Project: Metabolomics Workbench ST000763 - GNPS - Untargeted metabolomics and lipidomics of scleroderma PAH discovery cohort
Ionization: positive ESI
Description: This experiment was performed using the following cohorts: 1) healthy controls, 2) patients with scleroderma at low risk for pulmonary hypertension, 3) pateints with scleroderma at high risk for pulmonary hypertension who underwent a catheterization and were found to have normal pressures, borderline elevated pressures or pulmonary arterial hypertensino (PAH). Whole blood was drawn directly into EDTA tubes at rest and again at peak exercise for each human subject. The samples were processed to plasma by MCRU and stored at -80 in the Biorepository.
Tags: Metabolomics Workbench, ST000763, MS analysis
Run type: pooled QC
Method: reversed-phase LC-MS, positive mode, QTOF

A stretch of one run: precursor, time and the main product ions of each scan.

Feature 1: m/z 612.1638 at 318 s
207.0318; 11
223.0632; 23
281.0514; 83
297.0826; 50
299.0613; 8
355.0698; 85
371.1011; 8
373.0806; 8
595.1366; 24
612.1630; 100

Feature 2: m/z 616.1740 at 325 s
104.1072; 1
357.0750; 1
369.3436; 1
369.3688; 1
498.1477; 3
557.1650; 11
557.3954; 34
581.3810; 1
614.2211; 1
616.1782; 100

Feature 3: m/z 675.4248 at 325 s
184.0735; 15
615.1899; 1
617.1930; 2
640.5186; 1
675.4244; 100

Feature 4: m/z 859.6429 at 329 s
413.2660; 100
469.3281; 12
469.3612; 13
731.4901; 2
777.5243; 4

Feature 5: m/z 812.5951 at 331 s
184.0739; 19
569.4512; 2
693.4481; 3
703.5121; 3
752.5204; 17
754.5351; 100
794.6035; 23
812.5887; 78

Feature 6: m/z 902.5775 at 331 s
339.2893; 4
625.5172; 100
885.5471; 17
902.5873; 66

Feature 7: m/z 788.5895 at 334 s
184.0731; 16
599.5040; 26
730.5352; 100
770.6122; 3
771.5126; 4

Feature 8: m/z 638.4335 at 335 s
88.1137; 31
223.0513; 1
271.2045; 1
279.1129; 2
335.1773; 2
453.1222; 3
509.1835; 13
565.2469; 9
621.3095; 55
638.4321; 100

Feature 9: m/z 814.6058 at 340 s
184.0736; 13
631.4697; 7
755.4614; 9
756.5521; 100

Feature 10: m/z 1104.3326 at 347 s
184.0729; 16
666.4743; 8
667.4788; 3
703.5699; 100
704.5745; 14
725.5555; 89
726.5632; 18
780.5457; 11
802.5299; 15
1104.3308; 40

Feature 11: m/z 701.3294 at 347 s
184.0720; 100
549.4119; 25
684.4862; 93

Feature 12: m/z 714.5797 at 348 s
184.0738; 37
542.4915; 17
543.4947; 3
573.4879; 56
666.4854; 32
667.4835; 6
703.5739; 100
704.5818; 14

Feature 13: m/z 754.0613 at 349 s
184.0734; 49
542.4921; 14
666.4841; 26
703.5726; 72
704.5823; 16
707.5486; 12
725.5561; 100
726.5591; 19
745.4741; 12
754.0622; 17

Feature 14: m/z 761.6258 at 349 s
184.0733; 22
703.5751; 100
761.6171; 30

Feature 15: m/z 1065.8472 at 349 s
184.0727; 24
666.4762; 24
703.5745; 100
725.5480; 49
725.5724; 20
782.5548; 13
782.5911; 13
783.5583; 13
804.5674; 11
1065.8318; 26

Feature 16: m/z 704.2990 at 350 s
125.0002; 4
184.0729; 100
185.0761; 29
686.5657; 7
702.3315; 2

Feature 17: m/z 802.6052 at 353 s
184.0737; 17
219.1752; 71
220.1782; 31
619.4731; 17
743.4626; 19
744.5550; 100
782.5703; 6
785.5319; 18

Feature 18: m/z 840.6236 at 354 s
184.0742; 12
782.5710; 100
840.6163; 39

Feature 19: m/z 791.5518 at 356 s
184.0733; 20
369.3529; 30
370.3559; 29
404.3903; 11
405.3944; 10
732.5552; 8
733.5579; 100
751.5699; 4
752.5759; 4
754.5363; 6

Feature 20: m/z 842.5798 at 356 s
184.0736; 12
185.0765; 3
361.2761; 4
502.2956; 5
751.5755; 4
752.5752; 5
783.5737; 13
784.5756; 100
842.5818; 97

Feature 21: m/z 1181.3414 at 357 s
692.4962; 4
730.5916; 3
732.5532; 2
751.5740; 33
752.5751; 19
804.5570; 13
805.5528; 6
828.5499; 15
829.5541; 8
1181.3296; 100

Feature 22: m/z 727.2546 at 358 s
146.9830; 3
184.0730; 4
522.5105; 3
544.5063; 46
585.4854; 4
586.4905; 14
668.4937; 100
725.2445; 2

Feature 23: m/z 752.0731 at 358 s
184.0751; 27
476.3069; 6
526.3457; 3
568.5076; 54
569.5139; 52
692.4994; 63
693.4970; 100
749.6519; 3
750.1938; 3
750.5532; 6

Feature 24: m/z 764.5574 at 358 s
184.0734; 16
337.2740; 3
623.5027; 38
764.5485; 100

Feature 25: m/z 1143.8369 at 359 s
727.5593; 100
729.5956; 17
751.5681; 35
752.5806; 29
806.5563; 15
807.5903; 27
826.0271; 20
828.5515; 60
829.5587; 14
1143.8468; 90

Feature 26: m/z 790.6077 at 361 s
184.0731; 27
369.3525; 64
404.3907; 19
649.5194; 25
732.5552; 100

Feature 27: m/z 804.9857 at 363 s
184.0723; 100
621.4878; 56
622.4886; 21
745.4799; 58
746.4734; 23
780.5518; 33
782.5734; 72
783.5736; 40
784.5663; 50
785.5798; 30

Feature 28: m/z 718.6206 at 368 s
125.0002; 3
184.0736; 100
185.0767; 22
700.5830; 5

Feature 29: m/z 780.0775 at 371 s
146.9819; 5
184.0729; 44
185.0770; 5
575.5032; 12
597.4855; 47
721.4761; 63
758.5669; 65
759.5720; 100
760.5726; 56
761.5735; 2

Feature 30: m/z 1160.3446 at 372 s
184.0731; 7
721.4674; 4
758.5692; 60
759.5751; 8
780.5505; 100
781.5565; 35
782.5652; 33
783.5657; 4
804.5508; 40
1160.3330; 70

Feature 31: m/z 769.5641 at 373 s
184.0737; 38
185.0783; 3
575.4992; 3
597.4872; 8
600.5083; 3
721.4746; 12
722.4860; 3
758.5701; 100
759.5747; 22
760.5768; 3

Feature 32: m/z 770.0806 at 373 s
184.0741; 78
597.4803; 9
598.4953; 7
623.5086; 6
721.4811; 11
722.4865; 12
758.5705; 100
759.5718; 84
760.5746; 10
764.5303; 5

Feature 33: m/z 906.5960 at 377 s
341.3083; 2
629.5485; 100
846.5406; 3
889.5804; 15

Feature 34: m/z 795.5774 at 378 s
184.0737; 20
601.5212; 3
623.5052; 9
747.4960; 14
784.5887; 100
785.5859; 18
786.5952; 3
787.5942; 3
790.5858; 4
795.5844; 40

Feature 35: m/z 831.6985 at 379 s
184.0734; 25
626.5219; 10
647.4879; 5
647.5109; 9
648.5073; 87
771.4994; 8
772.4983; 100
773.5954; 11
831.6890; 72

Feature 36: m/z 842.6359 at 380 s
184.0737; 12
784.5867; 100
842.6345; 30

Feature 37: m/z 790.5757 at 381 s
184.0735; 16
550.3297; 1
649.5178; 24
785.5885; 1
790.5683; 100

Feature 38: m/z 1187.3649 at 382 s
184.0728; 8
623.5023; 4
747.4899; 7
772.5845; 15
784.5822; 96
785.5873; 14
806.5646; 100
807.5692; 16
1187.3579; 31

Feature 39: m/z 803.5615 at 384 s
184.0742; 17
413.2684; 7
528.3434; 3
575.5065; 3
601.5315; 5
716.5578; 3
784.5850; 8
786.5857; 4
798.6227; 4
803.5603; 100

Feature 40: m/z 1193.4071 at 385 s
184.0724; 9
772.5892; 8
784.5814; 100
785.5892; 10
806.5756; 22
808.5800; 19
809.5882; 23
810.5788; 15
830.5630; 11
831.5690; 7

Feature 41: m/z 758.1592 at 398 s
125.0004; 2
184.0740; 100
185.0767; 11
740.6133; 4

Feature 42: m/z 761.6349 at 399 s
86.0984; 3
125.0009; 8
184.0736; 100
185.0763; 47
497.3441; 3
759.1599; 12

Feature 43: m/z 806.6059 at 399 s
184.0731; 25
623.5546; 2
747.4924; 1
747.5491; 3
748.5863; 4
760.5833; 29
761.5879; 27
762.5920; 2
786.6036; 1
806.5998; 100

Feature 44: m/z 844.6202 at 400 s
184.0733; 15
761.5842; 2
786.6003; 100
834.5988; 4
835.6027; 7
836.6060; 8
837.6117; 4

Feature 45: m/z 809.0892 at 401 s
184.0729; 46
579.5339; 12
603.5336; 13
604.5327; 16
625.5172; 51
626.5238; 58
749.5128; 39
750.5051; 100
786.5974; 29
809.0833; 25

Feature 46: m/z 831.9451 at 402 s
184.0731; 60
649.5216; 50
744.5854; 13
748.5747; 9
773.5131; 38
786.5971; 32
786.6455; 5
810.6021; 100
811.6077; 78
812.6102; 30

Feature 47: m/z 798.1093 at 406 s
184.0732; 37
625.5019; 4
625.5250; 5
626.5103; 5
749.5079; 14
750.4919; 4
750.5211; 8
786.5981; 91
787.6028; 100
788.6010; 5

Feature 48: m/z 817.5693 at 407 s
184.0732; 9
502.3362; 4
506.3610; 10
526.3253; 5
675.4209; 3
761.5790; 11
761.6119; 5
800.5660; 3
810.5977; 6
817.5756; 100

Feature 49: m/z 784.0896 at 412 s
124.9985; 3
184.0729; 100
185.0746; 8
759.5997; 3
765.6306; 2
774.6080; 4
775.6096; 2
781.6137; 3

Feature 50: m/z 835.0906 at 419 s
146.9823; 9
184.0729; 18
629.5476; 12
630.5517; 11
651.5328; 72
652.5339; 76
775.5212; 75
776.5244; 100
812.6134; 14
835.0967; 30

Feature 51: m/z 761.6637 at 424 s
125.0001; 2
184.0735; 100
185.0765; 34
186.0780; 13
743.6342; 7

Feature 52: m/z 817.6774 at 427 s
184.0728; 25
465.3440; 4
759.6358; 26
799.6622; 2
817.6773; 100

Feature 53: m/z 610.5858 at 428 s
59.0635; 13
311.2592; 7
312.2660; 5
313.2648; 8
338.2798; 7
339.2816; 8
369.3593; 5
575.4946; 100
593.4951; 7
610.5889; 96

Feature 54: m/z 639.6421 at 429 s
88.1139; 38
264.2699; 3
510.1847; 3
534.5226; 16
552.5350; 3
566.2375; 1
566.2598; 2
622.3093; 12
622.3848; 1
639.6411; 100

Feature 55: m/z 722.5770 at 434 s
579.5352; 12
580.5388; 16
581.5411; 100

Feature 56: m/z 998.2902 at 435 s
281.0472; 6
341.0203; 6
355.0731; 18
371.1034; 22
429.0854; 12
445.1205; 13
503.1110; 11
774.5725; 5
963.2479; 7
998.2886; 100

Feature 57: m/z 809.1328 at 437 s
184.0732; 58
626.5762; 39
748.5511; 16
749.5674; 35
750.5740; 100
783.6370; 29
784.5877; 18
784.6403; 23
795.6324; 11
809.1235; 26

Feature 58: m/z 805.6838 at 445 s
184.0735; 100
185.0765; 8
186.0774; 4
413.2666; 11
414.2688; 20
415.2731; 10
622.6049; 8
664.5732; 7
746.6067; 13

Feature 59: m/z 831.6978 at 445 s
184.0733; 20
185.0764; 1
771.5998; 1
772.6234; 1
773.6404; 33
831.6886; 100

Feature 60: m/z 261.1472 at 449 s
98.9760; 100
99.9760; 9
141.0362; 11
159.0320; 49
160.0069; 11
160.0413; 15
201.0579; 13
201.0676; 26
219.1258; 13
220.0534; 9

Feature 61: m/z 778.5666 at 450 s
185.0761; 4
221.0477; 5
361.2726; 7
387.2926; 13
392.2884; 8
473.3308; 6
637.5484; 8
735.5060; 4
743.6304; 9
778.5762; 100

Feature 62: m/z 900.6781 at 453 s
184.0734; 13
602.3580; 1
799.6514; 2
813.6833; 59
841.5870; 1
842.6370; 2
900.6816; 100

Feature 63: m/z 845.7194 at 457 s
184.0729; 17
787.6664; 100
845.7159; 20

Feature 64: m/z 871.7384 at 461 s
184.0727; 14
811.6552; 7
812.5569; 3
813.6818; 100
871.7321; 18

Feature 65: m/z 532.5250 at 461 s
89.0596; 5
115.0211; 4
133.0863; 5
143.0160; 25
151.0967; 37
161.0257; 3
329.2144; 33
333.3009; 6
515.4124; 100
532.5290; 93

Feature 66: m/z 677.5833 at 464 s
59.0631; 19
380.2953; 1
382.3052; 1
579.5376; 11
600.4962; 2
617.1842; 1
659.6472; 1
660.5267; 1
660.6309; 1
677.5825; 100

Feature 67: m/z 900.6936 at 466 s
184.0732; 16
717.6057; 3
813.6844; 100
841.5978; 14
842.6671; 8

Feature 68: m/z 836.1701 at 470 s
184.0749; 8
652.6000; 53
653.6035; 51
764.5887; 7
776.5930; 63
777.5944; 100
823.6725; 20

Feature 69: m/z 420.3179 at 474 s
150.0230; 4
162.9461; 10
222.0185; 5
295.0019; 4
309.0423; 6
313.0085; 12
325.0388; 12
403.1420; 8
411.3157; 21
420.3174; 100

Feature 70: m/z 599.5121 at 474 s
59.0630; 18
89.0609; 1
157.1225; 1
231.1007; 11
314.2823; 1
325.2582; 3
325.2875; 1
326.2759; 2
564.5059; 5
599.5178; 100

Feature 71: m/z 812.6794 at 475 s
184.0732; 35
631.6205; 6
632.6271; 19
640.5925; 7
764.5897; 19
794.6772; 61
795.6314; 5
801.6833; 55
802.6966; 6
812.6754; 100

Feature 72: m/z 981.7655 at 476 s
304.0334; 2
413.2656; 100
591.4937; 69
617.5237; 2
862.5375; 5
880.7128; 5
894.6946; 4
894.7311; 3
921.6375; 33

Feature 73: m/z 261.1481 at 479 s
98.9767; 100
99.9792; 40
122.1028; 16
141.0065; 33
159.0002; 42
160.0004; 18
160.0352; 41
201.0602; 89
201.1147; 38
226.1595; 16

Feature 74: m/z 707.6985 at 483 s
88.1137; 22
250.2617; 1
262.2518; 2
584.5784; 1
602.5883; 12
620.6052; 5
690.5735; 1
707.7009; 100

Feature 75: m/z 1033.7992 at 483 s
413.2659; 34
642.5811; 3
643.5277; 100
1033.8049; 40

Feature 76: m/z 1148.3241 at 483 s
355.0691; 5
357.0723; 3
371.1024; 6
372.1038; 3
429.0873; 4
445.1227; 4
837.6812; 17
838.6876; 11
1113.2936; 7
1148.3212; 100

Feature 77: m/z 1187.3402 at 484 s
643.5139; 10
778.6096; 10
837.6856; 81
838.7128; 22
846.1335; 8
846.1746; 15
877.1746; 100
877.6665; 23
916.6287; 17
1156.4188; 9

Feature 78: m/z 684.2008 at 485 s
207.0338; 3
221.0818; 3
281.0540; 3
341.0182; 13
355.0695; 9
400.9844; 2
429.0877; 24
489.0539; 1
616.1827; 2
684.2016; 100

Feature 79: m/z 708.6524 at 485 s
88.1129; 67
593.5314; 5
603.5829; 4
603.6017; 3
607.3789; 2
648.4571; 2
663.4559; 4
673.5537; 2
691.4883; 2
708.6530; 100

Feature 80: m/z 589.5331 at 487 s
59.0638; 35
221.1147; 13
589.5259; 100

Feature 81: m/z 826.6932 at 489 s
184.0735; 24
654.6160; 9
778.6097; 26
779.6103; 4
809.6268; 3
815.6993; 100
816.7053; 12

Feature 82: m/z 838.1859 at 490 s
654.6180; 41
655.6212; 43
778.6091; 62
779.6121; 100
836.0107; 3
838.1844; 24

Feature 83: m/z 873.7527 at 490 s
184.0734; 14
786.6048; 2
815.7001; 100

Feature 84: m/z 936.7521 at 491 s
184.0735; 7
792.6089; 2
801.6597; 2
838.6802; 7
851.6826; 21
878.6979; 100
936.7385; 75

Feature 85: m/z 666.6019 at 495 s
59.0633; 7
337.2738; 9
369.3416; 21
590.5873; 2
631.5624; 100
648.6284; 16
649.5740; 5

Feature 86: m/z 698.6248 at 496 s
88.1130; 22
295.2226; 2
369.3509; 21
370.3565; 8
371.3597; 4
551.4818; 2
663.5398; 2
663.5639; 4
681.4478; 2
698.6239; 100

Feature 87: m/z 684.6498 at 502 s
88.1135; 11
281.2513; 1
282.2802; 1
316.2864; 1
334.2939; 1
368.3920; 1
392.3862; 1
648.6289; 8
666.6412; 15
684.6422; 100

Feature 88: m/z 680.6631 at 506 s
59.0639; 14
381.3010; 19
383.3152; 15
463.3803; 9
519.4454; 7
547.4709; 4
603.5325; 4
604.5934; 4
663.4542; 11
680.6628; 100

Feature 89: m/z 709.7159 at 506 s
88.1136; 35
264.2686; 3
586.5980; 1
604.6027; 20
622.6131; 8
709.7185; 100

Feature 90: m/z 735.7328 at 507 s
88.1137; 31
264.2683; 3
612.6094; 2
630.6192; 20
648.6292; 9
735.7349; 100

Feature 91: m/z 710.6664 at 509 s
88.1131; 100
89.1165; 13
236.2396; 3
381.3468; 4
587.6092; 5
604.5972; 5
605.6057; 44
622.6196; 5
623.6107; 17
693.4733; 6

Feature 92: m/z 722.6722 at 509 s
100.1130; 3
161.1330; 2
301.2140; 4
319.2285; 9
369.3512; 100
605.5985; 8
607.5640; 3
623.6221; 3
669.5593; 2
687.5660; 14

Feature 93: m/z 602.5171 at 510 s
88.1150; 41
170.1178; 1
385.3304; 6
602.5182; 100

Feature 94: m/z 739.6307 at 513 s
59.0645; 4
88.1139; 1
369.3515; 11
370.3551; 15
648.6338; 1
654.6220; 2
654.6473; 1
670.6060; 2
671.6163; 1
739.6260; 100

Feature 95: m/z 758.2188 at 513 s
184.0735; 2
221.0845; 3
281.0517; 15
326.9664; 1
341.0192; 6
355.0703; 5
415.0356; 4
429.0898; 7
503.1077; 12
758.2223; 100

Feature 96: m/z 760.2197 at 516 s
184.0732; 16
281.0510; 8
282.0542; 3
283.0558; 3
341.0202; 3
355.0664; 4
431.0919; 3
496.3253; 3
505.1026; 5
760.2197; 100

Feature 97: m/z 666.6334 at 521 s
264.2688; 24
339.2936; 8
367.3239; 12
369.3540; 30
630.6058; 12
630.6252; 14
631.5656; 53
648.6298; 100
658.6000; 9
666.6317; 65

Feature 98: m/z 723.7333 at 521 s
88.1136; 33
264.2657; 2
282.2820; 2
369.3520; 14
370.3546; 20
618.6171; 17
636.6281; 8
663.4561; 1
688.5821; 2
723.7325; 100

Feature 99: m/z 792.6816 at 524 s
88.1130; 17
308.2965; 1
369.3524; 1
493.3824; 1
607.5591; 1
651.5229; 1
757.6101; 1
792.6825; 100

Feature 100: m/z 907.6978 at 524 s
492.3763; 5
577.5172; 7
578.5204; 13
589.4828; 5
590.4861; 13
615.4966; 10
616.5004; 22
748.6146; 16
872.7357; 35
907.6932; 100

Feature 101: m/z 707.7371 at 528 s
88.1131; 28
519.4282; 2
523.4730; 2
524.4766; 6
602.6141; 1
620.6304; 16
621.6572; 2
639.6418; 4
672.6063; 8
707.7346; 100

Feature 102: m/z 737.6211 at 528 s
88.1137; 100
264.2705; 11
278.2844; 6
432.2844; 8
579.5308; 10
620.6315; 12
632.6327; 64
638.6382; 24
650.6445; 25
702.5775; 26

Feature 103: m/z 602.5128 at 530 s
88.1140; 50
212.2045; 2
252.2683; 10
441.3881; 4
525.2065; 2
602.5118; 100

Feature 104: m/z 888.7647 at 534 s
261.2207; 2
571.4719; 3
573.4846; 7
575.5000; 10
597.4833; 15
599.4988; 4
835.7125; 5
853.7239; 100
870.7492; 3
888.7551; 53

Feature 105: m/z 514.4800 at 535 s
88.1141; 82
123.0935; 3
329.2227; 5
413.2681; 43
514.4847; 100

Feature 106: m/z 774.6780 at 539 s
88.0731; 1
88.1131; 24
184.0743; 1
369.3528; 2
575.5202; 2
756.5466; 3
756.7562; 1
757.5951; 1
757.6417; 3
774.6711; 100

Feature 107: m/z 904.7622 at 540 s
88.1130; 1
293.2124; 3
551.5046; 2
577.5169; 13
605.4777; 12
631.4907; 23
869.7221; 3
887.5783; 2
887.7263; 5
904.7542; 100

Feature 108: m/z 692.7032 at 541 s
59.0629; 5
347.1713; 4
369.3487; 5
404.2432; 6
601.5183; 9
657.5773; 7
657.6024; 4
674.6914; 8
675.6898; 9
692.6994; 100

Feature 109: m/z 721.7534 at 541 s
59.0638; 24
88.1131; 38
369.3503; 7
370.3562; 12
580.5380; 7
634.6539; 8
653.6684; 5
686.6163; 16
719.3135; 4
721.7531; 100

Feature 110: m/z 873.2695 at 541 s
59.0633; 5
184.0720; 4
574.4651; 4
575.4947; 5
786.5964; 13
813.4821; 5
855.7319; 12
856.7161; 15
856.7453; 5
873.2674; 100

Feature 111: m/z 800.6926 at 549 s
88.1132; 15
184.0715; 2
391.2906; 5
392.2896; 5
393.2906; 3
699.4969; 2
715.5837; 13
782.7322; 5
783.6288; 2
800.6904; 100

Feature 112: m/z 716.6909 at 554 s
59.0629; 25
716.6902; 100

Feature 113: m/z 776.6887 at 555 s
88.1129; 13
360.3470; 1
575.4933; 1
577.5183; 4
640.6314; 14
675.6599; 5
716.5850; 2
741.7463; 2
759.7512; 2
776.6861; 100

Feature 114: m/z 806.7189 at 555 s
88.1134; 21
495.4401; 3
521.4544; 2
549.4869; 5
575.5002; 30
577.5173; 6
603.5333; 5
702.6035; 9
789.6542; 3
806.7133; 100

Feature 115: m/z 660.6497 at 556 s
252.2705; 4
264.2682; 38
282.2787; 5
292.2996; 21
310.3117; 4
360.3488; 3
361.3555; 8
369.3450; 3
387.3622; 4
642.6376; 100

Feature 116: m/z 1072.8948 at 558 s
279.2344; 5
282.2756; 5
367.3348; 52
369.3508; 100
391.2740; 13
413.2724; 4
647.5770; 68
682.6083; 17
682.6258; 14
922.7181; 4

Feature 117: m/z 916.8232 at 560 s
261.2216; 4
597.4874; 3
599.5029; 24
601.5181; 5
603.5336; 15
617.5092; 2
863.7473; 6
881.7574; 100

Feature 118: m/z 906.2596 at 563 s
221.0858; 2
281.0516; 3
341.0189; 4
355.0713; 11
429.0896; 16
603.5323; 3
604.5392; 2
870.7668; 3
871.7619; 2
906.2541; 100
